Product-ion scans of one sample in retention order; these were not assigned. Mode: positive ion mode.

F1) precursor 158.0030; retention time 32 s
strong (>30%): 125.0025 106.9922 97.0080
medium (5-30%): 78.9976
weak (<5%): 158.0027

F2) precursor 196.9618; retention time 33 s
strong (>30%): 196.9617
medium (5-30%): 186.9774 168.9668 111.9595 90.9772
weak (<5%): 194.9657 180.0881 176.9931 174.9845 174.0006 170.9822 166.9712 158.9826 155.9488 152.9716 128.0192 112.0506 109.9584

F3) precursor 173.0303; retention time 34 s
strong (>30%): 150.0142 132.0037 122.0194
medium (5-30%): 99.0037
weak (<5%): 104.0090 97.0081

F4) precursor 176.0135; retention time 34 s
strong (>30%): 158.0029 125.0027 106.9924 97.0081
medium (5-30%): 176.0134 78.9977
weak (<5%): 148.0185 130.0081

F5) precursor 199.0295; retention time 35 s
strong (>30%): 158.0029 125.0028 106.9924 90.9772 82.9455 80.9485
medium (5-30%): 176.0133 140.9715 97.0081 78.9979
weak (<5%): 188.9740

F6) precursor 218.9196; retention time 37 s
strong (>30%): 82.9455
medium (5-30%): 195.8883 187.0576 176.9731 90.9772 80.9485
weak (<5%): 159.0066 118.8808 87.0446 79.0217

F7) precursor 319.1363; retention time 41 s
strong (>30%): 319.1364
medium (5-30%): 261.1307 82.9455 80.9485
weak (<5%): 250.9350 200.8589 198.8621 140.9034 135.0031 124.8976 90.9771

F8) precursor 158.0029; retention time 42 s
strong (>30%): 125.0027 106.9924 97.0081
medium (5-30%): 84.9603 78.9977
weak (<5%): 158.0030 120.9812 102.9707 100.1125

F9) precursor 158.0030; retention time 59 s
strong (>30%): 125.0027 106.9924 97.0081
medium (5-30%): 78.9977
weak (<5%): 158.0030 111.9687 102.0917 100.1125 84.9603

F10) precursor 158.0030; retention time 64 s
strong (>30%): 125.0028 106.9924 97.0081
medium (5-30%): 78.9977
weak (<5%): 158.0027 111.9688 102.0919

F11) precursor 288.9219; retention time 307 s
strong (>30%): 220.9346 90.9772
medium (5-30%): 261.0645 251.0436 233.0331 187.0277
weak (<5%): 279.0754 215.0229 205.0382 140.9863 103.0071

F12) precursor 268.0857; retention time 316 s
strong (>30%): 263.0802 245.0697 227.0591
medium (5-30%): 209.0482 189.0433 171.0330
weak (<5%): 117.0908

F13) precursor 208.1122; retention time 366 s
strong (>30%): 208.1121 143.9969 84.9603
medium (5-30%): 125.9864 120.9810 102.9707
weak (<5%): 162.0074

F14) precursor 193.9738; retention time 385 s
strong (>30%): 170.9734 170.9582 152.9478 135.0442 130.0175
medium (5-30%): 190.9939 176.1097 149.0595 142.9780 141.9707 131.0912 111.9688 84.0123 82.9340 78.9845 77.9217

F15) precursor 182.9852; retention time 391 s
strong (>30%): 113.9640
medium (5-30%): 159.9692 141.9587 131.9743 123.0806 90.9482
weak (<5%): 137.0962 95.0860

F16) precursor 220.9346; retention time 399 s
strong (>30%): 90.9772
medium (5-30%): 177.0483 175.0392 165.0547 147.0441
weak (<5%): 203.1059 150.0371 136.0217 123.0809 123.0445

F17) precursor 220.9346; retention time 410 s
strong (>30%): 193.0497 175.0391 90.9772
weak (<5%): 123.0810

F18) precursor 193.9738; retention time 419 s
strong (>30%): 170.9734 152.9473 135.0443
medium (5-30%): 170.9580 159.1038 149.0595 149.0439 142.9781 141.9705 139.0519 130.0465 130.0169 123.0384 111.9688 107.0496 94.9555 82.9338

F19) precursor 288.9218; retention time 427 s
strong (>30%): 220.9345 90.9772

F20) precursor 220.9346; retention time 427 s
strong (>30%): 193.0496 165.0547 90.9772
medium (5-30%): 175.0393 147.0441 119.0494
weak (<5%): 193.0866 163.1116 131.0494 123.0808 93.0704 91.0548

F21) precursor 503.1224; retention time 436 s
strong (>30%): 371.0802 211.0278
medium (5-30%): 439.1097 385.0984 353.0685 343.0861 329.0698 325.0755 267.0537 261.0436 253.0398 249.0434 229.0384 225.0449 207.0340 193.0183 119.0493 84.9606

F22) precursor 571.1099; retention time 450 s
strong (>30%): 389.0680 351.0522 347.0569 299.0212 289.0364 271.0252 261.0044 257.0106 233.0095 180.9788
medium (5-30%): 525.1045 407.0810 375.0522 305.0994 301.0366 285.0056 275.0200 242.9945

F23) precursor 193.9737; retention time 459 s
strong (>30%): 135.0443 121.0556 120.0528
medium (5-30%): 170.9735 170.9581 152.9478 149.0595 142.9781 141.9707 130.0172 119.0495 111.9688 101.0798 96.9961
weak (<5%): 102.0224 91.0551

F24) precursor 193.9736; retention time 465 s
strong (>30%): 121.0554 120.0527
medium (5-30%): 170.9578 152.9473 135.0441 130.0172 119.0494 110.0687 101.0794
weak (<5%): 170.9724 149.0596 142.9782 141.9703 107.0498 102.0814 96.9961 91.0550 77.9168

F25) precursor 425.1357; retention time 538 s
strong (>30%): 425.1350 220.9345 90.9772
medium (5-30%): 288.9219 181.0831 137.0573 123.0420
weak (<5%): 295.1504 288.8929 237.1088 214.9884 193.0836 179.1039 148.9801 121.0631 119.0489 93.9697 92.0378

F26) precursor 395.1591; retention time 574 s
strong (>30%): 395.1595
weak (<5%): 339.1049 337.1955 313.7102 163.1119 123.0807 123.0423 95.0858 92.9396

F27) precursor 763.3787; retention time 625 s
strong (>30%): 421.2325
medium (5-30%): 365.1360 321.1439 221.0553 146.9818
weak (<5%): 203.0442

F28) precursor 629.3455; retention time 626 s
strong (>30%): 387.0850 365.2147 291.1414 235.0788
medium (5-30%): 331.0224 309.1517 179.0163
weak (<5%): 461.1566 359.0900 333.2437 274.9590 263.1464 253.0892 207.0838 197.0266

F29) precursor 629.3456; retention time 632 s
strong (>30%): 387.0848 365.2146 291.1413 235.0787
medium (5-30%): 331.0222 309.1520 179.0161
weak (<5%): 461.1563 333.2415 303.0257 274.9599 263.1461 259.1689 253.0894 207.0833

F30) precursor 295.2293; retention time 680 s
strong (>30%): 266.1903 224.1434 210.1278
medium (5-30%): 196.1122 182.0965
weak (<5%): 295.2316 252.1745 238.1590

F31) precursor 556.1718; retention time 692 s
strong (>30%): 355.0703 299.0615 225.0421 223.0636
medium (5-30%): 373.0846 371.1020 297.0817 285.0089 283.0309 281.0493 268.9791 227.0226 225.0601 91.0580
weak (<5%): 434.8893 303.0208 297.0541 243.0703

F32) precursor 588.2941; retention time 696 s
strong (>30%): 387.0849 365.2145 291.1412 235.0787
medium (5-30%): 429.1322 331.0224 309.1529 179.0164
weak (<5%): 503.2032 471.1787 461.1601 333.2436 303.0275 274.9591 263.1476 253.0897 170.9709

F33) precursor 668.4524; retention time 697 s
strong (>30%): 427.2484
medium (5-30%): 619.3969 587.3715 559.3771 545.3252 531.3084 517.3307 503.3170 489.2635 475.2458 461.2690 457.2368 447.2520 429.2444 405.2037 349.1430 327.1956 233.1541

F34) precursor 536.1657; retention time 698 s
strong (>30%): 299.0619
medium (5-30%): 503.1075 415.0368 359.0275 344.9769 283.0305 281.0511 239.0946 167.0556 149.0450 91.0579
weak (<5%): 225.0432 223.0635 221.0836

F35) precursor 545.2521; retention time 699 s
strong (>30%): 387.0850 291.1412 235.0788
medium (5-30%): 429.1328 365.2148 331.0224 309.1515 179.0162
weak (<5%): 363.0120 303.0280 274.9619 263.1467 257.1530 207.0837 170.9705 165.0554 151.0214 128.9231

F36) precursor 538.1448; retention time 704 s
strong (>30%): 299.0617 225.0429 223.0637
medium (5-30%): 418.9944 283.0304 281.0509 227.0222 167.0555 149.0448
weak (<5%): 503.1079 415.0363 359.0271 344.9762 297.0823 239.0947 91.0580

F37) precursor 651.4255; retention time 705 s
strong (>30%): 619.4000 591.4039 577.3523 549.3568 535.3430 507.2732 489.2647 461.2691 405.2063 349.1421 249.1851 233.1534
medium (5-30%): 563.3383 479.2797 419.2578 419.1843 391.1909 363.1965

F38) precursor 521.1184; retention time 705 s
strong (>30%): 299.0616 225.0430 223.0636
medium (5-30%): 344.9775 311.6816 283.0309 281.0518 227.0222 225.0633 167.0559 149.0451 91.0578
weak (<5%): 505.0967 418.9955 418.2555 266.1079 77.9177

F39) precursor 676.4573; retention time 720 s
strong (>30%): 602.3843 546.3216 490.2590
medium (5-30%): 434.1955

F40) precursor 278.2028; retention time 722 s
strong (>30%): 278.2037 263.1794 249.1637 235.1482
medium (5-30%): 221.1327 207.1168 195.1168
weak (<5%): 249.1879 236.1556 235.1715 234.1406 222.1411 209.1326 208.1248 206.1096 193.1020 181.1016 166.0858

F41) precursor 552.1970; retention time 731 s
strong (>30%): 355.0698 299.0616 285.0095 225.0428 223.0636 91.0579
medium (5-30%): 429.0886 373.0806 371.1011 359.0283 303.0201 297.0824 281.0508 268.9782 239.0948 227.0221 221.0843 167.0554

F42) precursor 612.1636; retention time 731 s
strong (>30%): 299.0618
medium (5-30%): 355.0701 297.0826 285.0098 283.0306 281.0510 227.0224 225.0430 223.0638 91.0579
weak (<5%): 373.0806 268.9785

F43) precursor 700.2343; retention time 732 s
strong (>30%): 359.0283 355.0699 299.0617 285.0095 91.0579
medium (5-30%): 429.0880 373.0805 371.1016 303.0202 297.0820 283.0298 281.0514 268.9786 227.0224 225.0430 223.0636 167.0552 149.0448

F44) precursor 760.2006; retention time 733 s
strong (>30%): 359.0291 355.0703 299.0618 285.0097 225.0429 223.0637 91.0580
medium (5-30%): 429.0904 373.0814 371.1005 341.0187 303.0200 297.0810 283.0302 281.0515 268.9783 227.0227 167.0557

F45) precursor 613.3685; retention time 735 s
strong (>30%): 356.0705 355.0699 300.0622 299.0617 225.0429 223.0636
medium (5-30%): 371.1071 298.0833 297.0825 286.0099 285.0096 283.0302 282.0515 281.0509 227.0221 226.0434 224.0642 91.0579

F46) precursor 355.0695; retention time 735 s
strong (>30%): 355.0699 285.0092 91.0579
medium (5-30%): 303.0210 268.9780 266.9987 114.0741 95.0860 81.0706
weak (<5%): 328.2628 109.1016 97.1020 83.0862 82.9454

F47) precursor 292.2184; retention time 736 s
strong (>30%): 277.1954 263.1796 249.1640 235.1484
medium (5-30%): 221.1324 209.1310 207.1156 195.1156 193.1005
weak (<5%): 277.1689 256.2098 236.1552 222.1393 208.1242 181.1007 179.1356 179.0852 77.9200

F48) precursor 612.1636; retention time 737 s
strong (>30%): 355.0697 299.0615 223.0636
medium (5-30%): 373.0805 297.0824 285.0095 283.0302 281.0508 227.0221 225.0428 91.0579
weak (<5%): 371.1011 268.9782

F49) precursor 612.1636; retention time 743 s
strong (>30%): 355.0704 299.0617 225.0430 223.0637
medium (5-30%): 418.9960 373.0820 297.0833 285.0092 283.0311 281.0511 268.9787 227.0224 91.0579
weak (<5%): 489.0531 371.1023 303.0203 223.0844 167.0551

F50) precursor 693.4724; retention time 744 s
strong (>30%): 619.3992 591.4049 535.3422 507.2746 461.2689 405.2061 233.1535
medium (5-30%): 563.3370 479.2798 451.2123 419.1866 391.1908 363.1949 349.1431 335.1284 307.1327 251.0701 249.1847

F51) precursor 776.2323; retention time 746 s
strong (>30%): 359.0286 355.0700 299.0617 285.0097 223.0638 91.0579
medium (5-30%): 429.0894 373.0810 371.1017 303.0203 297.0813 283.0302 281.0504 268.9782 227.0221 225.0431 167.0556 149.0449

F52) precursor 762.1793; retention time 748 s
strong (>30%): 489.0566 418.9952 355.0700 344.9764 299.0616 285.0094 239.0948 225.0428 167.0555 149.0450 91.0580
medium (5-30%): 534.9699 415.0375 400.9850 359.0294 281.0519 223.0638 221.0842

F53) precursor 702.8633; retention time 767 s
strong (>30%): 226.9515 158.9641 90.9772
medium (5-30%): 430.9137 362.9254
weak (<5%): 294.9397

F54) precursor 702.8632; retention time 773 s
strong (>30%): 226.9515 158.9642 90.9772
medium (5-30%): 430.9128 362.9269
weak (<5%): 311.6929 294.9395

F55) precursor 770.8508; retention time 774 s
strong (>30%): 226.9515 158.9641 90.9772
medium (5-30%): 430.9124 362.9266
weak (<5%): 311.6852 294.9384

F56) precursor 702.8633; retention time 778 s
strong (>30%): 226.9515 158.9641 90.9772
medium (5-30%): 430.9128 362.9263
weak (<5%): 294.9393

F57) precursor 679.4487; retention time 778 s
strong (>30%): 661.4381 605.3766 549.3130 493.2513 437.1877
medium (5-30%): 679.4479 551.3290 507.2695 495.2637 451.2037 439.2047 395.1409 383.1407 381.1259 339.0781 327.0774 311.6907
weak (<5%): 607.3932

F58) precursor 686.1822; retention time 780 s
strong (>30%): 355.0700 299.0617 285.0096 225.0429 223.0637 91.0579
medium (5-30%): 429.0889 373.0808 371.1014 359.0285 303.0201 297.0822 283.0304 281.0508 268.9785 227.0221
weak (<5%): 266.9992 167.0556

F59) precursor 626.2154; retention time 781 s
strong (>30%): 359.0284 355.0698 299.0616 285.0095 225.0428 223.0636 91.0579
medium (5-30%): 429.0887 373.0805 371.1011 303.0201 297.0825 283.0302 281.0509 268.9782 227.0221 167.0554 149.0449

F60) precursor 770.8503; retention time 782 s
strong (>30%): 226.9515 158.9641 90.9772
medium (5-30%): 430.9128 362.9252
weak (<5%): 294.9409

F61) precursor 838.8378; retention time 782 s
strong (>30%): 226.9514 158.9640 90.9772
medium (5-30%): 430.9133 362.9263
weak (<5%): 311.7330 311.7014 294.9397

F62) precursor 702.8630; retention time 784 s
strong (>30%): 226.9513 158.9640 90.9771
medium (5-30%): 430.9136 362.9261
weak (<5%): 294.9387

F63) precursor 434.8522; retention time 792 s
strong (>30%): 288.9221 220.9346 90.9772
weak (<5%): 370.8294 240.9114

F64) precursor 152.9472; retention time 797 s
strong (>30%): 111.9687 89.0025
medium (5-30%): 140.9756 135.9703 130.0165 129.9791 117.9597 115.9645 102.0226 101.0114 100.0147 98.0078 88.9529 88.0048
weak (<5%): 118.9676 112.0181 107.0013 97.0101

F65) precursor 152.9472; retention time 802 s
strong (>30%): 111.9687
medium (5-30%): 130.0169 129.9792 117.9597 107.0013 102.0225 98.0079 89.0025 88.9528
weak (<5%): 140.9757 135.9698 106.9633 102.9492 101.0117 100.0146 93.0709 88.9910 77.9201

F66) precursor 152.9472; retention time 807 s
strong (>30%): 129.9791 111.9688
medium (5-30%): 130.0165 111.0806 107.0013 102.0224 89.0024 88.9530
weak (<5%): 135.9703 117.9602 106.9639 95.0499 93.0709 86.0419

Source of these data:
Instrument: Q Exactive
Method: positive mode
Run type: blank
Dataset: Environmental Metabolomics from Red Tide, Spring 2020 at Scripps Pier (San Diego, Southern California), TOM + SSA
